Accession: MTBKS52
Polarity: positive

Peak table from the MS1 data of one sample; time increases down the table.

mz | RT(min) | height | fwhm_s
534.505 | 16.75 | 2.2e1 | 10
575.529 | 16.76 | 2.5e1 | 4
489.419 | 16.76 | 9.1e0 | 3
456.465 | 16.76 | 8.1e0 | 5
607.603 | 16.77 | 4.1e1 | 6
182.198 | 16.77 | 3.5e1 | 4
658.631 | 16.77 | 2.7e1 | 2
752.713 | 16.77 | 1.7e1 | 5
698.659 | 16.77 | 1.3e1 | 4
124.093 | 16.77 | 1.0e1 | 3
616.590 | 16.78 | 3.4e1 | 9
633.616 | 16.78 | 3.2e1 | 7
577.553 | 16.78 | 2.8e1 | 5
651.675 | 16.78 | 2.4e1 | 5
102.092 | 16.78 | 2.2e1 | 4
571.496 | 16.78 | 1.8e1 | 3
559.501 | 16.78 | 1.5e1 | 4
687.663 | 16.78 | 1.2e1 | 8
644.616 | 16.79 | 2.9e1 | 3
679.627 | 16.79 | 2.2e1 | 3
696.667 | 16.79 | 2.0e1 | 4
572.500 | 16.79 | 1.6e1 | 8
492.479 | 16.79 | 1.0e1 | 2
142.106 | 16.79 | 7.6e0 | 5
112.119 | 16.79 | 5.1e0 | 3
590.581 | 16.79 | 3.8e1 | 6
660.655 | 16.79 | 3.5e1 | 8
414.287 | 16.79 | 2.8e1 | 5
642.595 | 16.79 | 2.5e1 | 6
543.138 | 16.79 | 2.5e1 | 6
645.615 | 16.79 | 2.1e1 | 8
525.527 | 16.79 | 1.6e1 | 8
170.106 | 16.79 | 1.4e1 | 6
541.575 | 16.79 | 1.1e1 | 4
755.715 | 16.79 | 5.1e0 | 6
564.546 | 16.80 | 4.5e1 | 5
552.556 | 16.80 | 3.8e1 | 5
678.678 | 16.80 | 3.4e1 | 3
414.275 | 16.80 | 3.2e1 | 4
549.525 | 16.80 | 2.7e1 | 5
103.964 | 16.80 | 2.1e1 | 7
722.707 | 16.80 | 2.1e1 | 5
487.386 | 16.80 | 1.7e1 | 7
141.963 | 16.80 | 1.2e1 | 5
622.627 | 16.81 | 4.6e1 | 18
579.568 | 16.81 | 2.8e1 | 6
672.646 | 16.81 | 2.3e1 | 8
406.343 | 16.81 | 2.1e1 | 4
569.599 | 16.81 | 1.7e1 | 11
452.404 | 16.81 | 6.1e0 | 4
461.382 | 16.81 | 6.1e0 | 3
538.554 | 16.82 | 4.4e1 | 5
338.357 | 16.82 | 3.7e1 | 3
676.675 | 16.82 | 3.3e1 | 6
674.652 | 16.82 | 3.0e1 | 4
649.643 | 16.82 | 2.7e1 | 9
547.493 | 16.82 | 1.4e1 | 4
136.030 | 16.82 | 9.1e0 | 3
167.038 | 16.82 | 6.1e0 | 4
601.551 | 16.83 | 2.4e1 | 9
539.543 | 16.83 | 1.9e1 | 3
561.524 | 16.83 | 1.6e1 | 5
740.711 | 16.83 | 1.2e1 | 4
628.576 | 16.84 | 2.4e1 | 5
673.655 | 16.84 | 2.1e1 | 3
537.521 | 16.84 | 1.9e1 | 7
670.640 | 16.84 | 1.9e1 | 5
599.538 | 16.84 | 1.8e1 | 6
143.974 | 16.84 | 7.1e0 | 5
461.382 | 16.84 | 6.1e0 | 3
190.910 | 16.84 | 5.1e0 | 3
618.597 | 16.84 | 4.5e1 | 5
217.119 | 16.84 | 1.9e1 | 5
443.345 | 16.84 | 1.3e1 | 4
736.771 | 16.84 | 8.2e0 | 4
619.590 | 16.85 | 3.4e1 | 5
540.542 | 16.85 | 3.1e1 | 3
563.534 | 16.85 | 2.0e1 | 5
632.613 | 16.86 | 4.3e1 | 10
600.555 | 16.86 | 2.8e1 | 5
621.628 | 16.86 | 2.8e1 | 6
702.686 | 16.86 | 2.7e1 | 3
487.377 | 16.86 | 1.9e1 | 4
602.579 | 16.87 | 3.0e1 | 4
677.693 | 16.87 | 2.1e1 | 2
112.118 | 16.87 | 8.1e0 | 3
636.647 | 16.88 | 4.6e1 | 13
634.627 | 16.88 | 4.0e1 | 11
565.548 | 16.88 | 3.1e1 | 5
535.522 | 16.88 | 1.8e1 | 4
670.620 | 16.88 | 1.8e1 | 6
129.992 | 16.88 | 1.6e1 | 10
620.611 | 16.89 | 4.6e1 | 4
595.586 | 16.89 | 3.1e1 | 2
674.675 | 16.89 | 2.9e1 | 4
496.487 | 16.89 | 2.3e1 | 13
657.613 | 16.89 | 1.7e1 | 3
695.656 | 16.89 | 1.4e1 | 3
590.579 | 16.90 | 3.8e1 | 4
643.611 | 16.90 | 2.3e1 | 6
